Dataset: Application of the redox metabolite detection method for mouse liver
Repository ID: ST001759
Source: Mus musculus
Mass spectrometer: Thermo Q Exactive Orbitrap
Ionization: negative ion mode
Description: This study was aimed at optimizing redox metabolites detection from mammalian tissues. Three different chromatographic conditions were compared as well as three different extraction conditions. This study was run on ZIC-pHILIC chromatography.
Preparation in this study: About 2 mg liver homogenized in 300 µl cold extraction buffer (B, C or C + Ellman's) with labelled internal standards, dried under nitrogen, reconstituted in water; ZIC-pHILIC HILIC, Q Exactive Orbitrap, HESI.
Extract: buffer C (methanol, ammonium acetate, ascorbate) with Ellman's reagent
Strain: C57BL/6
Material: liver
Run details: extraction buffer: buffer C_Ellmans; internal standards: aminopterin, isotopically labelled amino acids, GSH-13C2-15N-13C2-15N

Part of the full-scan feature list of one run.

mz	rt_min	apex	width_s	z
179.992	3.13	8.8e4	55	-
245.093	3.13	5.4e4	16	-
161.009	3.13	4.4e4	19	-
140.978	3.13	3.8e4	39	-
140.072	3.13	3.6e4	7	-
848.603	3.13	3.5e4	6	-
78.011	3.13	3.4e4	36	-
163.113	3.13	3.3e4	46	-
468.953	3.15	1.3e5	34	-
269.079	3.16	9.7e4	26	-
116.080	3.16	4.0e4	12	-
178.062	3.16	3.6e4	16	-
207.139	3.16	3.6e4	6	-
269.212	3.16	3.2e4	4	-
138.020	3.18	5.0e5	10	-
223.985	3.18	3.5e5	51	-
448.966	3.18	2.1e5	46	-
178.984	3.18	1.1e5	13	-
148.988	3.18	7.2e4	24	-
871.595	3.18	5.1e4	10	-
149.097	3.18	4.4e4	22	-
194.082	3.18	4.3e4	24	-
275.987	3.18	3.9e4	16	-
284.956	3.18	3.9e4	21	-
469.956	3.18	3.4e4	22	-
396.948	3.18	3.3e4	4	-
126.968	3.20	3.5e5	6	-
460.905	3.20	1.5e5	24	1
152.971	3.20	6.0e4	24	-
167.989	3.20	5.6e4	19	-
307.960	3.20	5.0e4	15	-
92.022	3.20	4.1e4	10	-
135.002	3.20	3.6e4	39	-
151.963	3.20	3.5e4	19	-
274.984	3.23	2.2e5	18	-
367.971	3.23	9.7e4	15	-
162.993	3.23	3.9e4	10	-
411.964	3.25	3.9e5	16	-
224.978	3.25	1.8e5	52	-
459.913	3.25	1.5e5	22	-
150.986	3.25	6.6e4	13	-
136.040	3.25	5.9e4	15	-
366.970	3.25	5.0e4	16	-
322.980	3.25	4.4e4	16	-
151.993	3.25	4.4e4	39	-
149.036	3.25	4.3e4	21	-
244.985	3.25	4.0e4	4	-
186.114	3.25	4.0e4	9	-
103.999	3.25	3.2e4	15	-
276.981	3.25	3.1e4	6	-
322.907	3.27	5.8e4	18	-
146.028	3.28	1.6e5	15	-
366.980	3.28	1.5e5	13	-
201.124	3.28	5.7e4	16	-
74.025	3.28	5.4e4	16	-
122.968	3.28	5.1e4	55	-
170.028	3.28	4.8e4	40	-
400.949	3.28	3.3e4	10	-
123.999	3.28	3.3e4	6	-
223.980	3.28	3.3e4	10	-
412.955	3.30	2.0e5	16	1
208.046	3.30	1.7e5	16	-
99.009	3.30	1.5e5	25	-
122.036	3.30	9.7e4	12	-
172.958	3.30	8.0e4	70	-
149.000	3.30	7.4e4	7	-
176.039	3.30	6.2e4	16	-
169.087	3.30	5.7e4	22	-
305.212	3.30	4.8e4	31	-
767.547	3.30	4.1e4	7	-
269.212	3.30	3.2e4	7	-
170.009	3.33	1.3e5	13	-
404.193	3.33	1.0e5	19	-
396.086	3.33	8.4e4	19	-
180.996	3.33	6.6e4	64	-
121.983	3.33	5.8e4	61	-
155.986	3.33	4.6e4	9	-
187.098	3.33	4.5e4	7	-
169.014	3.33	3.6e4	9	-
72.993	3.33	3.4e4	7	-
554.885	3.35	3.2e4	6	-
124.991	3.35	2.5e5	16	-
426.976	3.35	8.2e4	4	-
488.912	3.35	6.4e4	10	-
396.999	3.35	6.0e4	24	-
128.997	3.35	5.5e4	81	-
169.008	3.35	5.5e4	7	-
449.970	3.35	5.1e4	4	-
260.923	3.35	3.6e4	16	-
194.011	3.38	3.4e5	73	-
76.970	3.38	3.1e5	22	-
114.936	3.38	1.9e5	16	-
170.958	3.38	1.9e5	18	-
114.968	3.38	1.5e5	10	-
165.997	3.38	9.4e4	67	-
167.994	3.38	9.0e4	16	-
161.046	3.38	6.5e4	7	-
220.019	3.38	5.9e4	11	-
71.014	3.38	5.2e4	28	-
526.862	3.38	4.5e4	7	-
251.103	3.38	4.1e4	7	-
231.135	3.38	3.8e4	6	-
97.983	3.38	3.7e4	22	-
490.412	3.38	3.3e4	3	-
404.930	3.40	7.1e4	12	-
375.940	3.40	3.6e4	12	-
448.919	3.40	2.0e5	13	1
183.066	3.40	1.8e5	13	-
139.963	3.40	1.1e5	12	-
153.988	3.40	7.5e4	6	-
74.991	3.40	7.3e4	6	-
111.009	3.40	7.3e4	97	-
200.956	3.40	6.4e4	6	-
144.959	3.40	5.7e4	6	-
185.082	3.40	5.3e4	89	-
241.144	3.40	3.6e4	9	-
454.317	3.40	3.3e4	6	-
293.952	3.40	3.2e4	7	-
156.966	3.43	1.9e5	10	-
139.989	3.43	1.5e5	6	-
268.046	3.43	1.2e5	12	-
155.963	3.43	1.2e5	12	-
153.007	3.43	9.1e4	10	-
854.887	3.43	8.8e4	9	-
141.955	3.43	8.7e4	10	-
291.949	3.43	8.1e4	7	-
212.965	3.43	7.6e4	10	-
425.103	3.43	6.2e4	9	-
231.954	3.43	4.5e4	4	-
337.206	3.43	3.5e4	6	-
142.963	3.45	4.2e5	18	-
136.004	3.45	4.1e5	19	-
230.947	3.45	3.2e5	18	-
291.957	3.45	2.9e5	18	-
128.964	3.45	2.3e5	15	-
185.960	3.45	2.3e5	13	-
114.968	3.45	2.2e5	7	-
261.958	3.45	2.1e5	10	-
129.019	3.45	1.7e5	27	-
520.963	3.45	1.5e5	6	-
155.976	3.45	9.1e4	15	-
108.975	3.45	8.3e4	10	-
113.036	3.45	6.8e4	7	-
456.940	3.45	5.3e4	4	-
224.083	3.45	4.1e4	4	-
289.954	3.48	4.5e5	21	-
294.960	3.48	2.4e5	15	-
844.897	3.48	1.9e5	6	-
122.995	3.48	1.5e5	69	-
113.960	3.48	1.2e5	7	-
340.953	3.48	1.2e5	15	-
372.957	3.48	8.2e4	6	-
363.573	3.48	5.4e4	4	-
123.009	3.50	3.6e5	18	-
494.891	3.50	2.3e5	10	-
122.007	3.50	1.7e5	70	-
142.051	3.50	1.6e5	12	-
242.221	3.50	1.1e5	4	-
394.757	3.50	1.0e5	6	-
383.952	3.50	7.5e4	3	-
693.127	3.50	7.4e4	6	-
384.943	3.50	6.5e4	3	-
89.024	3.53	4.6e5	140	-
824.912	3.53	1.7e5	7	-
335.135	3.53	9.4e4	6	-
662.124	3.53	7.9e4	6	-
382.948	3.55	4.7e5	16	-
531.943	3.55	3.2e5	10	-
264.161	3.55	1.8e5	4	-
618.957	3.57	8.3e4	12	-
661.122	3.58	3.6e5	7	-
257.955	3.58	3.1e5	7	-
394.916	3.58	2.9e5	12	-
306.967	3.58	2.8e5	4	-
395.176	3.60	2.6e5	4	-
343.968	3.60	2.2e5	7	-
307.004	3.62	3.6e5	7	-
257.935	3.62	3.5e5	7	-
233.977	3.65	4.6e5	4	-
813.926	3.65	4.2e5	12	-
395.022	3.65	2.9e5	7	-
307.003	3.77	4.1e5	9	-
258.548	3.94	1.9e5	7	-
394.758	4.16	3.1e5	6	-
257.932	4.19	4.4e5	6	-
306.967	4.19	4.0e5	6	-
258.015	4.19	3.9e5	5	-
339.201	4.19	3.5e5	6	-
343.968	4.19	1.8e5	4	-
395.996	4.21	3.5e5	6	-
257.947	4.21	2.4e5	4	-
220.179	4.23	3.5e5	10	-
531.943	4.23	3.0e5	20	-
129.092	4.23	2.5e5	284	-
661.122	4.23	1.9e5	25	-
297.153	4.23	1.7e5	83	-
115.040	4.26	2.0e5	7	-
494.891	4.26	1.9e5	14	-
121.041	4.26	1.4e5	34	-
235.171	4.26	1.2e5	3	-
